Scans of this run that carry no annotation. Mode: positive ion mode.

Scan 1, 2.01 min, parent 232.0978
strong (>30%): 232.0948
medium (5-30%): 155.0302 158.8552 158.9358 162.0723 167.0135 186.0871 187.0944 188.0743 204.9331 205.0528 214.1877 218.2159 228.0540
weak (<5%): 216.0632

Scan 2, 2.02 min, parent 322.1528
strong (>30%): 303.1432 304.1433 322.1552
medium (5-30%): 97.0299 123.0391 177.1006 179.0887 187.1168 205.0711 215.1360 216.1272 229.0582 264.0023 275.0784 278.8831 280.1704 302.1232 304.1002 305.1476 307.1129 320.1447 320.1900

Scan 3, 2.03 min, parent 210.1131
strong (>30%): 210.1165
medium (5-30%): 81.0683 84.0832 89.0563 93.0690 94.0687 96.0131 96.0456 120.0078 132.0625 134.0948 152.0555 163.9443 165.0791 168.9924 181.0939 189.1501 192.0964

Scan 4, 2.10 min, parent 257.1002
strong (>30%): 257.0995
medium (5-30%): 196.0966
weak (<5%): 89.0591 96.0561 109.9326 140.0710 165.0538 169.0979 179.1935 184.0755 198.0016 213.1475 229.0584 231.9360 235.1381 236.0785 239.0990 239.1441 240.1523 241.1279

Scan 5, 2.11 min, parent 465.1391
strong (>30%): 465.1372
medium (5-30%): 89.0554 189.0874 195.0657 212.1062 239.1549 243.1194 244.1006 257.1050 270.0161 271.0940 283.1156 308.0382 309.1627 350.0492 358.2133 427.8939 446.1259 457.6996 462.2056 463.1487 463.2112

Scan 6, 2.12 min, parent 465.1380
strong (>30%): 465.1378
medium (5-30%): 195.0568 449.1947 463.2048
weak (<5%): 160.0603 164.0662 166.0942 167.1165 168.9637 176.0755 186.0828 195.0866 234.0816 257.0814 285.1279 303.0637 303.6745 339.1408 341.0340 346.1167 351.8718 461.8710

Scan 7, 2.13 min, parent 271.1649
strong (>30%): 271.1619
medium (5-30%): 136.0786 144.1069 161.0947 175.0922 253.1785 254.1139 257.1263 261.0699
weak (<5%): 128.1402 131.9730 136.9511 137.0736 144.0242 171.0038 193.1048 199.0692 207.0656 229.0810 247.0801 254.1637 269.1389

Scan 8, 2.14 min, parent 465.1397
strong (>30%): 465.1378
medium (5-30%): 93.0702 172.0692 268.0953 287.1460 314.0923 345.1739 422.0227 463.1417 463.2248
weak (<5%): 81.0557 86.0981 174.0420 183.0127 194.1151 243.1250 248.9870 255.1712 261.1242 274.1171 312.8577 394.1158

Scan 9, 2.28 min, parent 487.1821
strong (>30%): 393.2077 487.1800
medium (5-30%): 116.0777 133.0883 146.0975 205.1090 224.1084 260.1718 266.1133 305.1184 325.1560 327.1497 393.1111 393.2932 394.2132 409.1802 423.2222 424.2301 439.1382 444.0911 485.1325 485.2047

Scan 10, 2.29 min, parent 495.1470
strong (>30%): 495.1482
medium (5-30%): 306.0848 336.9871 342.1016 366.1377 375.1992 407.1385 424.0867 427.2678 434.2069 492.1576 493.1725 493.2103
weak (<5%): 99.0438 125.0739 259.1612 351.1318 376.1548 416.1488 437.1569 447.8534 476.2247

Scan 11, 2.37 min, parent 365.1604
strong (>30%): 363.1628
medium (5-30%): 305.1577 365.1639

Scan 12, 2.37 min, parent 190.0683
strong (>30%): 190.0681
medium (5-30%): 139.0540 161.0635 167.9758 168.0564
weak (<5%): 105.0337 124.0513 125.9652 126.0444 136.0362 148.0600 163.0273 174.0634

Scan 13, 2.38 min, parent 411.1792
strong (>30%): 409.2021
medium (5-30%): 97.0614 199.0739 205.1320 229.1091 236.0953 240.0996 245.0056 262.1626 294.2141 309.0676 319.1829 321.1294 346.8489 365.1467 373.1333 391.1846 392.2068 395.1752 401.1995 408.2262 409.1499

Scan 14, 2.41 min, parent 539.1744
strong (>30%): 539.1731
medium (5-30%): 141.1002 214.0828 345.1111 420.2263 427.2114 437.2357 520.2103 523.1293 536.1904 536.2470
weak (<5%): 103.0338 180.0741 195.0673 228.0185 232.7375 290.1320 295.1246 310.1168 474.1922 526.2543 536.3544

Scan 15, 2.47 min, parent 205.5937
strong (>30%): 139.0546 161.0652 183.0767
medium (5-30%): 119.0040 126.0457 145.0065 145.0203 160.0629 162.0659 163.0268 174.0714 181.0387 189.0115 189.0433 203.9183
weak (<5%): 135.0637 135.1087 138.0416 148.0540 155.0215 163.0648 163.9434

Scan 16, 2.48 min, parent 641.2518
strong (>30%): 371.2281
medium (5-30%): 89.0596 133.0868 156.0118 177.1127 271.0310 372.2329
weak (<5%): 221.1390 371.1816 373.2290

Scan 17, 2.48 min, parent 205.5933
strong (>30%): 161.0661 163.0274 183.0791
medium (5-30%): 117.0386 133.0184 139.0540 145.0168 145.1321 148.0565 149.1335 182.0054 182.0418 189.0417 196.0579
weak (<5%): 100.0287 126.0350 130.0615 146.0218 154.0544 155.0223 175.0747 179.0691

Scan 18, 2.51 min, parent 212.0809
strong (>30%): 183.0768 212.0825
medium (5-30%): 91.0253 103.0526 126.0492 139.0525 144.0012 146.0418 152.0658 161.0117 161.0653 163.0297 168.0544 174.0741 185.1347 195.1211 199.0013 207.0511
weak (<5%): 85.0288 112.1107 177.1163 186.9631

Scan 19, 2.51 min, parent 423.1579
strong (>30%): 421.1696 423.1574
medium (5-30%): 305.1566 363.1622 421.2321
weak (<5%): 164.1123 207.0580 222.1270 233.0709 251.0835 259.0170 264.7835 265.0943 277.0936 282.0948 283.0920 321.1277 335.1331 346.0810 360.2009 364.1766 387.1134

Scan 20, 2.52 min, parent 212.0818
strong (>30%): 161.0662 212.0806
medium (5-30%): 123.0941 126.0450 133.0158 139.0511 142.9988 143.9969 146.0387 155.1097 168.0564 174.0840 183.0796 185.0700 195.1193
weak (<5%): 154.9983

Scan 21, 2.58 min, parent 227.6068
strong (>30%): 161.0648 163.0272 183.0776 205.0929 207.0556
medium (5-30%): 89.0579 100.9924 119.0025 126.0410 139.0527 152.0591 160.0571 162.0664 174.0745 181.0396 189.0428 209.0809 225.0595
weak (<5%): 135.0480 157.0893 180.1135 221.0674

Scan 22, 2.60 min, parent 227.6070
strong (>30%): 161.0644 183.0777 205.0910
medium (5-30%): 139.0526 145.0172 163.0268 181.0378 189.0453 207.0535 225.0713
weak (<5%): 111.0416 119.0058 126.0431 138.0467 161.0134 167.0875 174.0781 184.0791 196.0891 205.0336 206.0949 218.1072

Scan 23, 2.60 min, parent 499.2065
strong (>30%): 453.2017
medium (5-30%): 189.0462 207.0606 233.0708 243.0852 251.0820 277.0945 321.1216 409.1743 454.1975 497.2070 497.2551
weak (<5%): 176.0784 187.0338 227.1131 259.0884 303.1183 366.1557 455.2162 466.7983 479.2463 496.2448

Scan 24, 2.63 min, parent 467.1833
strong (>30%): 465.1962 467.1868
medium (5-30%): 251.0776 407.1895
weak (<5%): 129.0714 176.0648 183.0915 204.1078 233.0654 253.0934 275.1109 283.1214 291.1125 395.1144 407.1556 407.4169 408.2039 419.2146 420.1491 460.2330 464.2235 465.3242

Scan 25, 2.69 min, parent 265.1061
strong (>30%): 265.1055
medium (5-30%): 112.0772 123.0621 136.9557 140.1066 141.1024 153.1046 156.0851 161.0967 168.0625 177.0800 192.0766 194.0453 216.9673 218.0450 223.0657 232.0274 241.0752 246.1170 247.0663 249.1525 256.1349

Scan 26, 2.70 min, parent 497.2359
strong (>30%): 495.2415 497.2358
weak (<5%): 242.2173 249.1209 495.1566 495.3758

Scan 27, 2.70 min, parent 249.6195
strong (>30%): 163.0272 205.0918 207.0533 227.1052 233.0713
medium (5-30%): 139.0522 145.0183 148.0563 152.0617 161.0656 174.0758 181.0388 183.0769 189.0441 196.0871 218.1017 225.0630
weak (<5%): 126.0449 143.0024 167.0254 171.0337 228.1063

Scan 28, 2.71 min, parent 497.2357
strong (>30%): 495.2419
medium (5-30%): 437.2361 497.2373
weak (<5%): 438.2412

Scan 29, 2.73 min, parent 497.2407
strong (>30%): 495.2414
medium (5-30%): 437.2356 497.2406
weak (<5%): 438.2383

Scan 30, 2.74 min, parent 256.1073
strong (>30%): 256.1077
medium (5-30%): 98.8585 117.0366 133.0827 161.0649 168.0541 174.0764 181.0374 183.0783 189.0057 203.0740 205.0982 207.0595 221.0689 227.1033 251.0838
weak (<5%): 108.0509 130.0463 160.0580 180.0804 220.1595 237.0359

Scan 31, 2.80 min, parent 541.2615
strong (>30%): 539.2679 541.2634
medium (5-30%): 481.2603

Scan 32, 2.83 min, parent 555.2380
strong (>30%): 553.2460 555.2371
medium (5-30%): 251.0824 349.1976 495.2480 552.2831 552.3657
weak (<5%): 133.0945 187.0565 208.0427 222.0760 275.1153 278.0966 301.1206 301.2083 344.0145 384.1469 421.2192 438.2325 534.7320 536.1926 553.1692

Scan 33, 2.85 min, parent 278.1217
strong (>30%): 278.1180
medium (5-30%): 89.0615 101.0611 103.0417 133.1013 139.0533 139.1290 141.0913 146.0478 155.0529 175.0869 181.0623 187.1430 191.0832 200.0709 205.0941 206.0676 206.1246 207.0556 209.0610 215.0764 217.0662

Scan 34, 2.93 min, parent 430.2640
strong (>30%): 87.0441 413.2363 430.2641
medium (5-30%): 89.0614 133.0856 149.0653 161.0643 163.0464 177.1125 212.0986 217.0459 219.1237 269.1798 284.0919 288.1123 303.0479 348.1974 359.1175 386.0056 414.2364 428.2257 428.2513

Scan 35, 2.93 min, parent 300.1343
strong (>30%): 300.1328
medium (5-30%): 111.0806 121.1004 133.0856 135.0852 139.0508 143.0935 146.0445 159.0805 161.0618 163.0372 182.0663 190.7836 199.0768 213.1265 236.1467 240.0878 247.9188 251.0781 257.2452 284.1832 295.0316

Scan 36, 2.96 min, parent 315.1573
strong (>30%): 315.1579
medium (5-30%): 89.0589 163.0286 207.0542 233.0712 251.0800 277.0962 293.1426
weak (<5%): 133.0839 144.0763 145.0173 177.1121 183.0780 188.1035 189.0452 196.0876 205.0933 218.1002 227.1025 262.1236 271.1324 303.1123

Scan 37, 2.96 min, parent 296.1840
strong (>30%): 89.0600 133.0856
medium (5-30%): 80.0560 87.0434 90.0643 102.0690 124.0815 146.0957 151.0990 155.0975 177.1138
weak (<5%): 88.0472 102.0513 107.0699 111.0737 131.0657 134.0901 135.0977 164.1044 199.1276 221.1368 296.1823

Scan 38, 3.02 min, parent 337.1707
strong (>30%): 337.1703
medium (5-30%): 89.0601 133.0855 144.0779 166.0911 177.1131 188.1055 233.0704 251.0816 277.0979 315.1560 329.1874
weak (<5%): 145.0164 163.0268 189.0437 196.0891 199.1261 207.0544 210.1185 218.0981 240.1133 262.1269

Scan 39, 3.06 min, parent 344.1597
strong (>30%): 89.0608 203.0755 344.1600
medium (5-30%): 87.0423 133.0851 144.0785 147.0642 166.0903 173.0828 187.0560 188.1031 190.0709 196.0852 199.0983 207.0549 221.1375 225.0933 249.1063 267.0618 275.1195 325.1841 342.1243

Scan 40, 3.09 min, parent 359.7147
strong (>30%): 89.0597 133.0874 144.0774 166.0909 177.1125 188.1033 351.2025
medium (5-30%): 90.0643 134.0890 189.0445 199.1270 210.1175 221.1391 232.1282 233.0689 251.0814 254.1410 337.1696 340.2105 340.7126 351.7058 352.2011

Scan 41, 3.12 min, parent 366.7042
strong (>30%): 89.0585 103.0380 133.0843 144.0750 166.0914 173.0790 177.1105 188.1015 195.0934 210.1207 232.1313
medium (5-30%): 87.0446 90.0636 187.0320 203.0717 221.0771 256.1207 278.0467 334.1993 337.1715 358.1945 365.1420

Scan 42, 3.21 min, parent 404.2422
strong (>30%): 89.0595 133.0858 144.0776 166.0902 177.1119 188.1024 210.1172 395.2272
medium (5-30%): 134.0887 178.1166 199.1294 217.1046 221.1378 232.1311 254.1456 265.1660 276.1564 381.1991 384.7394 393.2559 395.7303
weak (<5%): 222.1435

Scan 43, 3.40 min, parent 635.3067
strong (>30%): 343.1659 344.1711
medium (5-30%): 269.1316 469.2542 635.3030
weak (<5%): 133.1022 164.0685 239.1487 345.1663 408.0914 449.2289 467.2414 510.2242 511.2328 512.2422

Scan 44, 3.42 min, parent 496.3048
strong (>30%): 89.0605 133.0869 177.1122
medium (5-30%): 80.0548 87.0456 102.0683 103.0399 124.0808 134.0918 146.0959 155.0986 166.0928 199.1261 221.1371 243.1484 265.1620 287.1845 487.7899 488.2899 494.2688 494.7788 496.3001

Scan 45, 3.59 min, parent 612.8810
strong (>30%): 89.0600 133.0858 177.1128
medium (5-30%): 117.0903 124.0817 131.0723 175.1000 178.1184 188.1059 199.1255 219.1225 221.1399 243.1522 265.1624 295.6888 309.1897 327.2003 344.1730 468.2464 604.3895 611.3353 612.8845

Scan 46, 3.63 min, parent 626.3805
strong (>30%): 89.0593 133.0854 177.1127 623.0318 624.0332
medium (5-30%): 103.0399 124.0829 155.0959 188.1069 221.1380 243.1506 466.2358 467.2370 541.0099 615.3609 615.8607 620.3718 623.3347 623.8790 624.3293 624.3764 624.8757

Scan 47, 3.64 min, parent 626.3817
strong (>30%): 133.0854 623.0320
medium (5-30%): 89.0613 103.0398 177.1144 199.1237 221.1401 243.1521 245.9361 466.2345 467.2423 541.0103 591.3182 592.3265 622.0217 623.3389 623.8730 624.0341 624.3567 624.8721
weak (<5%): 394.9722 476.9952

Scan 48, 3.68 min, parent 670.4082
strong (>30%): 89.0596 133.0877 177.1141 221.1398 667.8965 668.3996
medium (5-30%): 80.0540 87.0470 102.0714 124.0801 146.0987 155.1000 199.1266 287.1839 309.1891 659.4080 659.8930 660.3881 664.4003 667.2465 667.3763 668.3368

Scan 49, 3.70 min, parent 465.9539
strong (>30%): 89.0602 133.0855 177.1134 199.1296
medium (5-30%): 80.0542 87.0449 102.0670 124.0851 131.0723 144.0794 146.0958 155.0998 164.1040 166.0888 175.0983 178.1194 188.1031 210.1193 215.1303 221.1403 243.1422 265.1595

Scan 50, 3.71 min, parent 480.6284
strong (>30%): 89.0601 133.0856 166.0918 177.1125 188.1036 221.1403
medium (5-30%): 124.0810 144.0800 146.0954 155.1008 185.1205 196.0894 199.1291 210.1161 232.1298 243.1548 254.1436 265.1642 283.1758 287.1750 300.1995 351.1939

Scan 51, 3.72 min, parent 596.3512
strong (>30%): 343.1659 344.1729 345.1774 593.3333 594.3365
medium (5-30%): 211.1232 285.1599 346.1792 468.2484 469.2551 470.2643 596.3513
weak (<5%): 164.0708 166.0869 180.1024 212.1305 225.1390 270.1373 271.1447 283.1441 286.1643 471.2681

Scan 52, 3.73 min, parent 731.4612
strong (>30%): 89.0607 133.0853 177.1124 722.9458 731.4637
medium (5-30%): 102.0700 111.0715 131.0714 144.0762 146.0919 155.0959 178.1119 199.1268 283.1738 343.1759 430.3477 559.8456 566.1923 599.8852 723.4229 723.9528 727.4033

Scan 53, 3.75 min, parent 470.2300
strong (>30%): 345.1456 470.2336
medium (5-30%): 80.0551 102.0696 133.0889 136.0785 142.0260 163.0921 177.1138 213.1033 215.1280 216.1319 259.1544 284.1301 303.1775 346.1500 347.1596 363.7238 435.2599 453.2809 468.1984 468.3106

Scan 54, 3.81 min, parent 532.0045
strong (>30%): 89.0605 133.0854 166.0920 177.1131 216.1313
medium (5-30%): 80.0556 87.0452 102.0675 103.0404 155.0999 199.1273 200.1287 215.1265 221.1396 222.1482 243.1542 273.0750 276.1598 303.1724 353.2178 529.3383 530.3353

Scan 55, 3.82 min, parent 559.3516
strong (>30%): 215.1282
medium (5-30%): 89.0591 133.0879 177.1119 216.1321 259.1565 303.1809 347.2078 523.3110 524.3147 541.3235 542.3266 559.3520
weak (<5%): 87.0465 125.0967 188.1026 217.1334 241.1450 304.1802 371.2267 391.2341 557.2996

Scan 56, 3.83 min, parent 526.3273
strong (>30%): 89.0584 133.0872 177.1123 215.1267
medium (5-30%): 87.0447 102.0694 149.0987 155.0980 166.0894 188.1045 199.1186 216.1274 221.1387 232.1240 243.1508 265.1670 295.1319 493.2617 511.2811 523.3153 524.3819 524.7427

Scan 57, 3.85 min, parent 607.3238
strong (>30%): 180.1028 303.1699 607.3279
medium (5-30%): 89.0600 133.0849 301.1520 304.1716 315.1308 317.1490 318.1542 482.2294 604.3839
weak (<5%): 87.0452 177.1149 181.1119 215.1293 216.1342 259.1575 287.1432 464.2166 484.2454 605.3086

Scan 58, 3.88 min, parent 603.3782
strong (>30%): 215.1279
medium (5-30%): 89.0607 133.0876 180.1016 216.1321 259.1545 303.1800 567.3356 568.3389 585.3489 603.3777
weak (<5%): 125.0962 171.1037 177.1127 197.1150 301.1437 347.2023 373.2216 479.2862 585.2999 586.3476 601.3388

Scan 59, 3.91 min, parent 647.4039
strong (>30%): 215.1285
medium (5-30%): 89.0601 133.0855 216.1316 259.1545 303.1815 347.2037 611.3605 629.3749 647.4035
weak (<5%): 115.0766 177.1134 197.1173 241.1484 260.1547 304.1795 391.2349 612.3655 630.3750

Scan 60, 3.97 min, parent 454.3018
strong (>30%): 199.1345 452.3108
medium (5-30%): 107.0869 109.0996 112.0910 119.0857 133.0848 159.1195 177.1113 185.1372 200.1403 229.1432 261.0817 291.1788 301.1572 316.0758 330.1221 364.6590 406.3171 438.1152 452.2675 454.2996

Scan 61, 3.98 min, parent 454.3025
strong (>30%): 199.1334 452.3146
medium (5-30%): 151.1273 156.0762 167.0730 177.1169 178.1243 200.1398 237.1113 253.1063 269.1905 270.1142 330.1258 331.2094 338.1415 381.9338 383.3010 406.3125 419.2644 419.3026 435.3076 437.3200

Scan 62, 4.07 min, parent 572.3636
strong (>30%): 89.0605 133.0889 229.1442 446.1635 537.3309 572.3611
medium (5-30%): 80.0554 124.0808 130.9861 131.0659 146.0957 160.0818 166.0891 177.1103 221.1381 230.1481 273.1631 317.1921 339.7184 371.2485 538.3350 555.3323

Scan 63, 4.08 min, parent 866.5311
strong (>30%): 215.1289 866.5277
medium (5-30%): 89.0619 109.0621 120.0913 153.0920 175.1077 197.1183 216.1347 259.1548 289.1670 289.2098 303.1856 347.2064 451.2222 463.2277 509.1624 734.0153 738.2651 746.1495 863.3878 864.4060

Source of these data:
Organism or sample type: Homo sapiens
Mass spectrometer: maXis
Study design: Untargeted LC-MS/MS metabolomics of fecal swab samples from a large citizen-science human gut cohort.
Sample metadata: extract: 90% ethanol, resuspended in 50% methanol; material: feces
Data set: AmericanGut3K dataset
